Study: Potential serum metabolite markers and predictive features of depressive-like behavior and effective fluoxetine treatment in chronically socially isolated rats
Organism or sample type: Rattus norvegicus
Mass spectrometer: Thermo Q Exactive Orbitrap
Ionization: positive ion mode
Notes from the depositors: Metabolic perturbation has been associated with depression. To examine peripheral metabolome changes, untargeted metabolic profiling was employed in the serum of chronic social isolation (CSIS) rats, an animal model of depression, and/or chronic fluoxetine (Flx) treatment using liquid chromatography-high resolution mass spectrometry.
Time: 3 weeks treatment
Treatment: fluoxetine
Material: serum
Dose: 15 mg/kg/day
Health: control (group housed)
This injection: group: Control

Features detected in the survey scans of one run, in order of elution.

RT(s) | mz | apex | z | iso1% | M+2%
387 | 141.0099 | 1.6e5 | - | - | -
387 | 343.3390 | 1.3e5 | - | - | -
387 | 127.0119 | 1.2e5 | - | - | -
387 | 210.0868 | 1.0e5 | - | - | -
387 | 125.1071 | 1.0e5 | - | - | -
387 | 193.0589 | 6.7e4 | - | - | -
387 | 129.1384 | 5.4e4 | - | - | -
387 | 391.3390 | 4.4e4 | - | - | -
387 | 154.0859 | 4.2e4 | - | - | -
387 | 158.0598 | 4.2e4 | - | - | -
387 | 79.9897 | 4.1e4 | - | - | -
387 | 143.1178 | 3.9e4 | - | - | -
387 | 71.0127 | 3.6e4 | - | - | -
387 | 156.0418 | 3.3e4 | - | - | -
387 | 690.5043 | 3.1e4 | - | - | -
387 | 168.0805 | 3.0e4 | - | - | -
387 | 177.0656 | 2.6e4 | - | - | -
387 | 154.0495 | 2.0e4 | - | - | -
391 | 480.2766 | 7.8e5 | 1 | 29 | -
391 | 516.2977 | 4.5e5 | 1 | 35 | -
391 | 538.2796 | 1.1e5 | - | - | -
391 | 421.3047 | 1.1e5 | - | - | -
394 | 242.1743 | 1.3e6 | - | - | -
394 | 238.0623 | 9.8e5 | - | - | -
394 | 436.1590 | 9.1e5 | - | - | -
394 | 158.1536 | 5.7e5 | - | - | -
394 | 123.0550 | 4.1e5 | 1 | 6 | -
394 | 358.1850 | 2.8e5 | - | - | -
394 | 240.0596 | 2.5e5 | - | - | -
394 | 193.0411 | 2.4e5 | - | - | -
394 | 218.1381 | 2.0e5 | - | - | -
394 | 221.0359 | 1.8e5 | - | - | -
394 | 168.0384 | 1.4e5 | - | - | -
394 | 157.0604 | 1.4e5 | - | - | -
394 | 312.2160 | 1.2e5 | - | - | -
394 | 111.0550 | 1.1e5 | - | - | -
394 | 97.0758 | 1.1e5 | - | - | -
394 | 328.3202 | 9.9e4 | - | - | -
394 | 172.1327 | 9.3e4 | - | - | -
394 | 141.0695 | 8.4e4 | - | - | -
